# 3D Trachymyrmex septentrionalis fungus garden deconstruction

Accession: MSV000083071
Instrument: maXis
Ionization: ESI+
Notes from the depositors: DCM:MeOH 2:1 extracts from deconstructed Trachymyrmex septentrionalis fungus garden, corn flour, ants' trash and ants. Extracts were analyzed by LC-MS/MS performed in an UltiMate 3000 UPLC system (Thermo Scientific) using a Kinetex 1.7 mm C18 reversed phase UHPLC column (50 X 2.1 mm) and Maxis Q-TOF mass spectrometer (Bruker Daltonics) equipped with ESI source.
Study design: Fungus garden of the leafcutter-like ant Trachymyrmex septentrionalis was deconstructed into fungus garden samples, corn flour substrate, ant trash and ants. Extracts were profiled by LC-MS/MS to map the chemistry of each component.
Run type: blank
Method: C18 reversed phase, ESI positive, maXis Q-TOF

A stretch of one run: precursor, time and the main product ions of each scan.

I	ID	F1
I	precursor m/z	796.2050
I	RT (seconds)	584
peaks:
    167.056:15
    169.051:8
    207.999:14
    224.065:10
    225.054:9
    227.035:8
    237.079:44
    238.079:31
    239.080:38
    268.984:8
    297.082:9
    299.060:29
    300.064:16
    301.058:34
    341.016:8
    355.069:17
    356.071:22
    357.068:17
    358.062:8
    359.036:12
    360.030:16
    361.024:17
    362.017:9
    363.019:10
    373.096:12
    431.084:9
    433.096:9
    796.206:100
$$$$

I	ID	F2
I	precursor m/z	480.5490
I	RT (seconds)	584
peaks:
    165.057:3
    170.187:3
    225.043:4
    244.256:3
    251.129:3
    268.298:3
    284.346:4
    297.344:3
    311.273:4
    328.364:17
    356.389:5
    366.404:4
    391.276:3
    424.452:3
    478.366:3
    478.558:5
    480.547:100
$$$$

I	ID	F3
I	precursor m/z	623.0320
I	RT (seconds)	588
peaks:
    245.935:5
    269.943:7
    282.316:5
    287.954:5
    289.942:6
    292.927:5
    300.291:8
    300.326:16
    301.333:7
    311.949:5
    331.953:12
    340.357:5
    351.957:7
    373.966:5
    393.969:24
    413.973:16
    415.976:13
    455.985:22
    457.980:16
    475.993:23
    477.989:44
    479.008:5
    540.007:86
    541.019:8
    558.017:25
    559.027:5
    620.706:57
    623.031:100
$$$$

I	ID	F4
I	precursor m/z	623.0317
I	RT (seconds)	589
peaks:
    125.992:5
    247.934:5
    289.944:5
    290.929:7
    300.327:14
    301.334:5
    331.952:9
    351.961:13
    353.953:8
    354.947:5
    371.975:5
    373.964:6
    391.972:6
    393.970:20
    413.972:16
    415.973:14
    455.986:20
    475.993:22
    477.991:28
    478.982:6
    540.004:100
    541.012:13
    558.016:28
    604.630:6
    620.631:6
    620.702:44
    621.505:6
    623.031:89
$$$$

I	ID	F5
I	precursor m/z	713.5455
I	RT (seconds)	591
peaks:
    433.306:100
    434.311:35
    435.315:5
    437.206:3
    575.500:4
    695.538:4
    713.552:38
$$$$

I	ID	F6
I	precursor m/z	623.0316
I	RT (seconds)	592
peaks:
    125.993:8
    204.971:8
    282.273:7
    282.308:8
    289.945:13
    292.921:7
    300.325:19
    329.951:7
    331.954:19
    333.955:7
    351.957:8
    352.938:6
    391.982:7
    393.970:19
    413.978:15
    415.973:24
    455.988:21
    457.977:8
    475.992:32
    477.011:8
    477.990:43
    540.007:100
    541.007:7
    558.016:33
    559.019:6
    620.628:10
    620.699:48
    623.034:96
$$$$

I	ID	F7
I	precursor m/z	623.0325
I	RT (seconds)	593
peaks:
    269.942:11
    282.280:9
    287.945:6
    289.943:6
    290.926:8
    291.937:6
    300.290:8
    300.328:11
    311.951:5
    329.954:9
    331.958:14
    333.951:7
    351.961:13
    393.971:28
    395.960:10
    413.974:25
    415.968:17
    455.992:14
    456.986:8
    457.973:7
    475.995:24
    477.992:47
    478.993:7
    540.009:100
    541.011:17
    558.020:26
    620.706:62
    623.031:73
$$$$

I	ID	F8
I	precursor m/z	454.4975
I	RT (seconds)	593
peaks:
    282.310:9
    283.328:3
    300.325:100
    301.326:16
    302.332:4
    340.383:6
    356.393:8
    385.423:3
    452.467:5
    452.520:60
$$$$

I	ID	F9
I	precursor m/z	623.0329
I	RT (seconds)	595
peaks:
    125.994:12
    269.934:7
    282.279:7
    289.941:9
    291.937:7
    300.325:6
    301.334:7
    331.952:8
    333.951:5
    349.966:5
    351.962:13
    352.945:6
    391.969:5
    393.931:5
    393.969:17
    395.966:5
    413.976:15
    415.974:14
    416.963:5
    433.982:5
    455.988:16
    475.989:25
    477.987:42
    540.004:90
    541.008:10
    558.014:15
    620.705:56
    623.034:100
$$$$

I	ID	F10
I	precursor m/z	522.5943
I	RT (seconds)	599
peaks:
    123.040:5
    142.160:3
    158.153:3
    239.250:4
    240.240:5
    267.262:5
    268.270:7
    268.298:19
    270.282:6
    270.315:10
    282.277:8
    296.326:14
    301.327:3
    310.341:5
    314.373:6
    328.355:8
    354.377:4
    371.401:4
    394.408:3
    417.243:4
    437.211:4
    462.330:3
    504.535:3
    520.297:4
    520.576:16
    522.591:100
$$$$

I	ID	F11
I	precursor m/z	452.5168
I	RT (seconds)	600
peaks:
    149.097:3
    282.315:4
    298.313:3
    300.327:39
    301.336:4
    308.817:4
    310.309:2
    315.195:2
    324.383:2
    328.364:2
    337.201:2
    339.375:2
    452.518:100
$$$$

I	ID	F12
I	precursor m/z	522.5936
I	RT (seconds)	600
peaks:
    95.089:3
    128.082:4
    212.244:4
    214.258:3
    239.235:4
    240.238:5
    268.266:9
    268.305:14
    270.319:4
    272.298:8
    282.279:5
    282.324:5
    283.324:6
    284.330:6
    285.286:4
    296.331:7
    297.329:5
    300.317:6
    301.297:3
    328.358:6
    338.377:3
    356.376:4
    506.562:4
    507.566:4
    520.507:4
    520.576:12
    522.592:100
$$$$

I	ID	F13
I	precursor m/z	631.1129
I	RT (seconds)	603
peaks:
    110.108:6
    121.099:5
    145.103:5
    229.142:7
    378.414:5
    631.116:100
$$$$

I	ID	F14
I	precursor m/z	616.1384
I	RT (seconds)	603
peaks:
    167.056:23
    168.057:12
    169.051:8
    227.040:7
    239.096:28
    240.096:18
    241.094:24
    242.095:11
    268.993:7
    285.009:11
    286.010:14
    287.007:24
    299.062:19
    300.061:21
    301.058:17
    302.062:12
    303.020:8
    303.056:6
    305.023:7
    355.070:12
    356.070:23
    357.067:41
    358.068:26
    359.065:13
    403.983:7
    420.994:7
    421.988:9
    616.141:100
$$$$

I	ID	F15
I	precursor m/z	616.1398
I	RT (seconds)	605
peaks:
    149.047:19
    167.055:33
    168.057:33
    169.053:17
    227.042:16
    239.091:51
    240.092:24
    241.091:34
    243.095:12
    285.014:30
    286.008:31
    287.007:51
    288.009:21
    299.062:15
    300.060:20
    301.058:47
    302.060:25
    303.056:22
    305.016:18
    355.071:22
    356.075:29
    357.068:62
    358.069:44
    359.068:24
    418.029:17
    420.992:20
    421.993:19
    616.139:100
$$$$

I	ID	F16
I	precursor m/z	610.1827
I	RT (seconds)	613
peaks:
    149.046:11
    167.054:17
    221.079:9
    223.069:7
    239.093:41
    241.091:8
    281.052:15
    285.010:38
    297.337:10
    299.061:27
    300.061:19
    303.024:12
    304.019:7
    344.977:9
    352.400:11
    355.067:42
    356.072:16
    357.063:11
    373.072:14
    400.974:7
    415.035:11
    416.033:7
    418.998:12
    489.064:8
    606.655:34
    607.656:69
    608.667:100
    610.191:7
$$$$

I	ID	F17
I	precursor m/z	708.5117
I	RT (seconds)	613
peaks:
    383.146:8
    439.199:15
    440.204:5
    495.166:3
    495.266:97
    496.270:54
    497.272:9
    551.325:100
    552.333:34
    553.333:7
    607.313:4
    607.389:90
    608.394:39
    609.391:6
    663.454:56
    664.447:17
    665.451:5
$$$$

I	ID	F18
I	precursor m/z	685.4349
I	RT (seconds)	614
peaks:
    685.435:100
$$$$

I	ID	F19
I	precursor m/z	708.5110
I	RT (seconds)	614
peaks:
    383.136:4
    439.202:17
    440.205:7
    495.264:92
    496.268:33
    497.270:6
    551.328:100
    552.331:30
    553.331:6
    607.393:74
    608.398:24
    609.396:8
    663.455:45
    664.454:23
    665.470:4
$$$$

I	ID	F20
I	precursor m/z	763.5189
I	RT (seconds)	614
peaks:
    101.033:4
    101.073:100
    137.132:4
    164.008:4
    167.978:6
    184.076:55
    186.079:14
    325.208:4
    423.170:5
    599.510:5
    608.389:4
    621.484:10
    639.494:4
    760.474:6
    761.600:4
    761.854:4
$$$$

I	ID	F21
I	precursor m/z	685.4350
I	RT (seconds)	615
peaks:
    685.434:100
$$$$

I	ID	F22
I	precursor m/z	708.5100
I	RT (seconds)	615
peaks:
    300.334:3
    439.204:16
    440.203:5
    495.263:93
    496.268:26
    497.271:4
    551.326:100
    552.331:27
    553.339:8
    607.390:53
    608.394:19
    609.407:5
    663.453:26
    664.456:19
    665.445:3
$$$$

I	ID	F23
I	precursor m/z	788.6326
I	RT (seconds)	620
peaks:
    113.073:4
    124.088:5
    125.084:4
    184.073:20
    185.078:4
    330.237:4
    553.317:4
    720.648:100
    721.651:53
    722.670:12
    739.424:6
    740.430:7
    741.425:3
    742.632:4
    785.477:3
$$$$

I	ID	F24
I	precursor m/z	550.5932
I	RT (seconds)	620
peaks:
    98.108:4
    179.041:4
    198.188:4
    216.072:4
    237.111:4
    254.288:5
    263.174:4
    267.269:21
    268.273:15
    271.319:5
    282.318:5
    283.312:3
    296.331:43
    298.315:6
    299.317:4
    299.362:4
    300.328:14
    304.034:4
    338.389:3
    340.295:3
    356.386:4
    384.091:3
    415.422:4
    420.322:4
    534.592:12
    548.617:12
    550.600:100
$$$$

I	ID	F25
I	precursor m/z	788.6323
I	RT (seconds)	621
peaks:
    97.066:4
    159.020:3
    163.146:3
    184.073:12
    245.219:3
    327.102:3
    609.498:3
    613.510:3
    720.647:100
    721.651:55
    722.653:15
    739.439:7
    740.446:4
    741.441:4
    786.612:3
$$$$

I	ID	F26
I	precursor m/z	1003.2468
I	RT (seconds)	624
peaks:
    167.058:9
    223.063:15
    224.065:8
    225.043:7
    239.096:10
    285.010:8
    297.080:9
    299.062:32
    300.062:16
    301.058:14
    355.069:82
    356.070:42
    357.065:32
    358.067:13
    359.028:35
    360.030:16
    361.027:18
    362.028:8
    371.100:36
    372.102:21
    373.094:20
    374.083:11
    429.088:26
    430.084:16
    431.088:18
    445.120:12
    446.119:11
    1003.245:100
$$$$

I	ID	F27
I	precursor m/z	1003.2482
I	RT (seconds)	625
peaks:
    223.064:26
    224.068:10
    225.043:11
    285.014:14
    297.079:13
    299.064:52
    300.063:25
    301.063:10
    355.069:93
    356.070:60
    357.067:44
    358.068:10
    359.028:62
    360.031:22
    361.027:22
    371.102:36
    372.102:19
    373.094:28
    374.086:11
    375.075:12
    415.038:9
    429.093:18
    430.090:17
    431.089:20
    432.087:9
    445.118:11
    447.105:8
    1003.247:100
$$$$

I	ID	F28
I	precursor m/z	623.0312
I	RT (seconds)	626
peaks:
    125.992:7
    269.937:7
    282.281:11
    284.327:6
    287.951:9
    289.943:10
    290.008:8
    290.924:6
    300.295:12
    300.328:23
    301.329:10
    329.960:6
    331.943:8
    340.361:10
    353.962:7
    393.970:20
    395.961:6
    415.969:13
    455.990:14
    457.983:13
    475.999:13
    477.987:33
    478.977:7
    540.009:62
    558.010:24
    620.627:10
    620.699:100
    623.030:77
$$$$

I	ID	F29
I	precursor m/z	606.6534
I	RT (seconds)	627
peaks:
    127.145:4
    149.047:3
    158.972:3
    177.098:3
    211.130:3
    225.042:3
    239.097:5
    265.273:3
    284.331:7
    285.293:3
    296.336:8
    297.321:3
    304.975:3
    323.333:2
    324.331:3
    328.332:3
    340.391:3
    370.394:3
    400.978:3
    413.188:4
    415.019:3
    469.280:3
    521.299:3
    590.651:4
    603.449:3
    603.592:3
    604.669:7
    606.654:100
$$$$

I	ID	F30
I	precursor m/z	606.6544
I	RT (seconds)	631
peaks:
    97.107:5
    123.121:3
    148.936:3
    188.128:4
    200.198:3
    225.219:3
    239.085:4
    267.275:7
    284.290:6
    285.019:5
    296.333:9
    297.329:4
    298.319:4
    299.064:5
    303.018:5
    311.358:3
    323.332:5
    324.323:3
    336.142:3
    336.185:3
    355.063:3
    367.371:3
    406.324:3
    433.172:4
    563.230:3
    567.362:3
    604.630:7
    606.657:100
$$$$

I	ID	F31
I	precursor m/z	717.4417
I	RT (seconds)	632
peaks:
    120.966:8
    123.050:8
    123.119:6
    124.941:13
    137.133:6
    142.951:8
    159.144:6
    191.174:6
    221.161:6
    245.226:8
    263.237:10
    313.273:6
    337.236:16
    437.201:21
    438.184:7
    461.203:44
    462.199:13
    548.259:6
    575.496:10
    598.496:6
    599.484:12
    615.482:5
    619.462:5
    621.501:11
    622.489:10
    647.560:13
    715.434:8
    717.445:100
$$$$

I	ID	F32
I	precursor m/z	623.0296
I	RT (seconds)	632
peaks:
    204.974:11
    248.977:11
    267.263:6
    282.317:7
    290.932:7
    291.929:7
    300.328:22
    301.324:13
    329.964:6
    331.961:9
    332.938:7
    349.962:7
    351.957:15
    352.937:8
    353.949:9
    371.969:7
    393.970:26
    413.970:20
    415.976:8
    416.961:6
    434.958:6
    455.983:14
    475.995:13
    477.992:31
    540.009:100
    558.019:36
    620.705:83
    623.036:71
$$$$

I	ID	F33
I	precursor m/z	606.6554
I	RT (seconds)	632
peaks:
    167.055:3
    225.146:3
    228.262:3
    239.094:3
    267.268:2
    268.256:3
    280.300:3
    283.255:3
    283.319:3
    284.292:8
    285.010:3
    296.341:4
    299.060:3
    323.335:8
    328.345:3
    330.382:3
    339.277:3
    340.409:4
    344.973:3
    352.396:7
    355.078:5
    393.077:3
    397.470:3
    603.389:3
    604.618:3
    604.644:3
    606.652:100
$$$$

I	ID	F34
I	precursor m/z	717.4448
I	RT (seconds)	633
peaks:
    95.088:6
    119.092:8
    120.968:9
    124.937:28
    142.949:14
    167.152:8
    176.983:6
    177.161:5
    195.106:6
    201.018:6
    204.058:6
    251.126:7
    263.228:8
    337.225:13
    338.238:6
    339.192:6
    437.202:33
    438.201:11
    461.201:65
    462.202:15
    575.494:12
    597.481:9
    599.503:12
    619.433:7
    621.478:15
    647.553:8
    648.569:7
    717.443:100
$$$$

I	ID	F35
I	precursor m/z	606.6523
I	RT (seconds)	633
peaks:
    239.099:3
    267.271:10
    277.145:3
    282.314:4
    284.290:7
    284.316:6
    296.318:3
    298.300:3
    298.345:4
    299.054:4
    299.317:6
    310.318:4
    323.332:6
    324.323:7
    325.365:3
    340.393:4
    352.395:11
    355.064:13
    415.043:4
    418.989:3
    421.412:4
    568.979:3
    580.527:3
    590.647:4
    603.405:4
    604.456:3
    604.659:5
    606.653:100
$$$$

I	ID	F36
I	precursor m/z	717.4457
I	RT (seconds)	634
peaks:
    109.105:8
    124.938:12
    136.080:5
    137.135:5
    138.974:6
    142.950:15
    207.176:5
    245.219:6
    263.230:10
    337.243:9
    356.394:8
    437.208:23
    438.207:10
    461.198:56
    462.216:13
    463.212:6
    556.244:6
    573.484:5
    574.490:8
    575.512:10
    576.501:6
    599.498:8
    600.497:6
    601.511:6
    603.014:7
    619.481:7
    621.493:12
    717.449:100
$$$$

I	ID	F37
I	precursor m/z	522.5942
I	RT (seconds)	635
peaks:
    166.159:2
    216.924:3
    239.235:6
    268.298:13
    269.275:3
    282.315:12
    291.089:2
    296.331:5
    300.327:2
    352.357:6
    370.371:6
    370.405:3
    411.148:3
    520.569:5
    522.593:100
$$$$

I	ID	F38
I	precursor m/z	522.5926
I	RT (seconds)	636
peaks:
    103.039:3
    171.010:2
    175.146:3
    230.169:2
    239.232:4
    242.281:2
    245.284:3
    256.300:3
    267.233:3
    267.263:4
    268.301:6
    269.155:3
    270.317:5
    283.327:2
    296.344:4
    300.323:5
    329.356:2
    352.353:4
    354.366:3
    354.974:2
    356.376:3
    367.400:2
    371.379:3
    520.292:2
    520.533:3
    520.589:5
    522.595:100
$$$$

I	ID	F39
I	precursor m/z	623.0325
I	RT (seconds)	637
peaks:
    125.994:6
    289.942:19
    290.930:9
    300.290:11
    300.325:26
    301.332:7
    309.952:8
    311.952:7
    329.953:9
    331.948:24
    351.971:9
    368.390:10
    393.971:14
    395.975:7
    413.979:12
    414.957:7
    415.971:26
    455.985:11
    457.982:13
    475.996:23
    477.989:26
    540.006:100
    541.001:14
    558.021:22
    620.438:6
    620.699:59
    621.410:7
    623.029:74
$$$$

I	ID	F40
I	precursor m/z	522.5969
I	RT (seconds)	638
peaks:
    184.070:3
    239.239:6
    254.287:5
    267.265:8
    268.297:8
    270.309:7
    272.288:3
    282.307:9
    284.339:5
    296.340:6
    300.332:6
    323.322:4
    328.348:6
    335.210:3
    352.176:3
    352.359:13
    354.374:4
    370.354:3
    506.577:4
    519.378:4
    520.577:11
    522.592:100
$$$$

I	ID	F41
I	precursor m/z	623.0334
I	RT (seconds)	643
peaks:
    185.951:7
    267.259:9
    282.276:8
    282.324:9
    287.950:7
    289.946:10
    300.327:33
    329.960:7
    333.942:10
    350.955:8
    351.956:15
    353.961:18
    373.964:10
    391.989:7
    393.974:17
    413.983:12
    415.972:14
    435.994:12
    455.983:15
    476.000:21
    477.999:22
    540.004:95
    541.014:18
    558.010:23
    559.018:8
    620.705:100
    621.417:11
    623.033:79
$$$$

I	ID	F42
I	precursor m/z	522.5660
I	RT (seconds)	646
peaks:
    99.084:5
    137.097:3
    158.023:3
    214.215:3
    239.239:4
    256.284:3
    267.270:5
    268.270:4
    268.297:5
    270.277:12
    270.315:10
    271.282:4
    273.068:3
    282.319:5
    284.330:3
    296.322:4
    298.314:6
    323.332:3
    328.356:18
    352.356:7
    353.349:4
    354.361:6
    368.829:3
    369.818:3
    383.164:3
    520.566:5
    522.564:100
$$$$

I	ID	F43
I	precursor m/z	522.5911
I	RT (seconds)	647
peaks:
    111.120:4
    193.122:4
    212.239:4
    239.239:4
    240.236:4
    247.164:3
    254.245:3
    257.296:3
    267.267:10
    268.277:5
    270.282:9
    270.313:12
    296.316:5
    296.335:5
    298.313:7
    299.309:4
    328.356:11
    336.365:5
    338.387:4
    352.358:15
    354.367:9
    370.360:11
    370.398:3
    371.372:5
    520.582:11
    522.595:100
$$$$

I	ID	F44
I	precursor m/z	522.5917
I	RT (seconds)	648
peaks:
    217.197:3
    239.239:4
    242.995:3
    267.268:3
    269.314:3
    270.281:4
    270.316:8
    282.319:4
    296.323:4
    298.312:9
    300.325:10
    309.305:5
    310.358:3
    328.370:5
    329.362:6
    330.354:3
    335.255:3
    340.394:3
    352.398:3
    356.368:4
    370.362:4
    370.395:7
    519.343:3
    519.401:4
    520.365:4
    520.549:5
    520.595:9
    522.591:100
$$$$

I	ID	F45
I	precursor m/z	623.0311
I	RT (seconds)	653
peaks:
    125.137:7
    146.029:6
    188.014:11
    247.931:8
    285.331:8
    287.953:10
    289.952:8
    300.296:14
    300.329:38
    309.953:9
    329.958:8
    331.959:16
    353.962:7
    371.967:7
    393.970:21
    395.969:8
    413.984:15
    415.976:11
    455.982:15
    476.000:15
    477.990:30
    540.007:71
    541.015:13
    558.012:32
    604.649:10
    620.633:8
    620.707:100
    623.029:59
$$$$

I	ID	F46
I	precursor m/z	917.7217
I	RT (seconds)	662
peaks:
    135.083:6
    145.101:5
    149.139:5
    153.123:5
    163.154:9
    214.117:6
    317.201:8
    319.224:13
    320.218:6
    401.279:5
    597.471:11
    598.485:10
    621.487:9
    622.477:10
    635.466:8
    636.456:6
    637.476:22
    638.488:11
    721.479:7
    741.573:5
    759.466:5
    780.547:11
    781.540:6
    915.172:5
    915.205:8
    915.707:28
    916.140:5
    917.714:100
$$$$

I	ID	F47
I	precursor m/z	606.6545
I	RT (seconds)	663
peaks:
    95.087:9
    123.121:5
    133.069:5
    174.161:4
    179.099:3
    180.179:4
    241.108:4
    267.260:6
    282.320:5
    293.133:4
    297.288:4
    298.350:5
    299.300:3
    324.328:6
    328.356:5
    337.117:3
    337.168:4
    353.405:5
    354.381:5
    603.569:4
    603.647:3
    604.560:3
    604.697:4
    606.656:100
$$$$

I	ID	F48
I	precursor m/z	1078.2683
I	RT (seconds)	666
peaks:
    223.061:27
    225.044:10
    239.093:17
    285.008:10
    299.064:29
    300.060:19
    301.057:12
    302.065:10
    355.071:82
    356.069:34
    357.069:50
    358.069:28
    359.030:20
    359.073:7
    360.027:11
    361.025:16
    371.100:30
    372.098:11
    373.101:22
    374.081:11
    429.089:23
    430.087:10
    431.080:24
    432.090:12
    445.116:10
    446.116:19
    447.114:8
    1078.260:100
$$$$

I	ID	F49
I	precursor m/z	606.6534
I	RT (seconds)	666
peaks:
    142.126:5
    174.057:4
    267.265:5
    268.271:4
    271.096:5
    283.079:5
    284.292:8
    284.327:5
    296.324:7
    297.334:5
    300.319:4
    312.374:5
    325.120:5
    326.351:5
    352.400:10
    376.957:6
    590.635:4
    604.411:5
    604.638:7
    606.652:100
$$$$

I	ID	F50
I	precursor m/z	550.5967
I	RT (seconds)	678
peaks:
    95.089:5
    126.131:3
    139.129:3
    155.091:3
    254.291:3
    256.304:3
    267.270:17
    270.277:4
    272.169:3
    282.287:3
    284.334:6
    285.328:4
    296.276:3
    296.329:17
    297.335:7
    298.345:3
    300.328:4
    324.375:4
    340.396:7
    380.052:3
    394.102:3
    529.357:4
    532.578:5
    534.595:7
    536.650:4
    548.346:3
    548.629:7
    550.593:100
$$$$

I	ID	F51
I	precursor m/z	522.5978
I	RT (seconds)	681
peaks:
    167.182:6
    182.046:6
    200.238:7
    239.235:6
    267.273:6
    268.300:15
    269.274:6
    270.246:8
    270.314:13
    281.103:6
    284.337:10
    295.294:6
    304.949:6
    338.376:12
    351.159:6
    375.213:6
    378.108:7
    520.572:9
    522.591:100
$$$$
